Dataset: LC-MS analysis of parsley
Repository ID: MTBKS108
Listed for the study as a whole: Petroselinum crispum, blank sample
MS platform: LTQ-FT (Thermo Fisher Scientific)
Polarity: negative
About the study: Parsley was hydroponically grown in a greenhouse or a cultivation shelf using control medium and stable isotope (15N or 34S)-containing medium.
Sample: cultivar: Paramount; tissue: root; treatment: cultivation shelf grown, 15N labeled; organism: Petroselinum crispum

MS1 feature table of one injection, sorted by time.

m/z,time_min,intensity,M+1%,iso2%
368.5238,62.26,1.2e4,-,-
1188.3829,62.31,2.4e4,-,-
566.2204,62.31,1.9e4,-,-
1191.3905,62.31,1.5e4,-,-
1174.4259,62.31,1.3e4,-,-
567.3758,62.31,1.2e4,-,-
1157.4524,62.35,2.2e4,59,-
1353.5255,62.35,1.8e4,121,-
552.7961,62.35,1.3e4,-,-
784.2850,62.38,2.7e4,-,-
565.2147,62.38,2.3e4,-,-
181.0716,62.45,1.7e4,-,-
727.2618,62.49,2.3e4,33,-
743.2563,62.61,2.0e4,37,-
581.2449,62.70,1.8e4,29,6
655.2814,62.74,1.8e4,34,-
613.2759,62.78,2.6e4,35,7
799.2588,62.91,4.4e4,36,4
629.2659,63.08,2.5e4,28,-
599.2556,63.08,1.8e4,27,-
784.2825,63.16,5.2e4,-,-
405.2177,63.29,3.8e4,25,-
611.2555,63.33,2.3e4,32,-
579.2294,63.33,1.4e4,36,-
743.2557,63.42,5.4e4,37,8
527.2087,63.50,1.3e4,27,-
181.0716,63.54,1.5e4,12,-
809.4324,63.59,2.0e4,49,12
609.2448,63.63,1.7e4,27,-
649.1404,63.67,2.8e4,33,9
725.2501,63.67,1.5e4,-,-
566.2323,63.71,1.8e4,11,-
819.2852,63.71,1.2e4,-,-
629.2659,63.76,1.4e4,25,-
405.2177,64.06,1.2e4,-,-
657.1969,64.19,1.8e4,35,10
625.2708,64.23,5.5e4,30,4
181.0718,64.28,1.5e4,-,-
577.2186,64.32,3.8e4,29,5
784.2825,64.36,3.2e4,-,-
598.2433,64.36,2.0e4,15,-
649.1406,64.65,4.2e4,33,-
1085.3659,64.65,1.6e4,46,-
1001.4578,64.73,2.4e4,-,-
1085.5311,64.77,4.3e4,58,19
991.4660,64.77,2.8e4,50,35
1018.4852,64.77,2.4e4,63,33
1089.5125,64.77,1.5e4,51,17
1023.4767,64.77,1.1e4,46,-
181.0713,64.85,1.7e4,-,-
451.2235,64.85,1.2e4,21,-
181.0715,65.28,1.7e4,6,-
639.2501,65.36,2.0e4,32,8
727.2608,65.45,2.8e4,33,7
565.2136,65.49,3.8e4,26,5
567.2293,65.66,3.6e4,28,5
577.2186,65.66,3.0e4,32,6
441.1950,65.66,2.0e4,23,-
485.1849,65.66,1.3e4,22,-
451.2232,65.88,2.7e4,22,-
629.2659,65.97,1.4e4,27,-
671.2765,66.01,2.8e4,34,9
752.3106,66.14,4.9e4,-,-
925.4800,66.14,3.1e4,54,14
1017.3110,66.18,1.2e4,46,-
181.0715,66.22,1.8e4,-,-
309.0436,66.22,1.4e4,16,-
551.1924,66.31,1.2e4,37,-
639.2502,66.44,1.9e4,32,-
597.2398,66.44,1.5e4,31,5
181.0716,66.48,1.7e4,-,-
567.2292,66.70,5.5e4,26,4
779.4214,66.74,1.9e4,46,14
477.3117,66.74,1.9e4,30,-
181.0714,66.87,1.7e4,-,-
689.2230,66.92,1.3e4,37,10
537.2188,66.96,2.0e4,26,-
280.9829,67.09,2.2e4,-,-
597.2398,67.22,2.9e4,30,7
280.9829,67.26,2.9e4,6,-
344.9789,67.26,1.8e4,8,-
633.2763,67.51,1.4e4,35,57
739.2663,67.51,1.4e4,35,-
1105.4081,67.60,4.1e4,64,25
1017.3108,67.69,6.7e4,46,9
521.2240,67.69,3.8e4,25,4
181.0718,67.69,1.5e4,-,-
1016.3136,67.69,1.4e4,-,-
564.2167,67.69,1.4e4,11,-
623.2682,67.77,4.3e4,31,-
407.2334,67.86,2.2e4,24,-
609.2084,67.94,1.2e4,30,-
683.2396,67.98,2.1e4,40,-
593.2133,67.98,1.5e4,30,-
613.2758,67.98,1.3e4,28,-
181.0721,68.07,1.2e4,-,-
971.4855,68.19,4.4e4,48,16
661.1841,68.28,3.7e4,32,25
1039.3252,68.32,1.6e4,62,27
181.0712,68.62,1.9e4,7,-
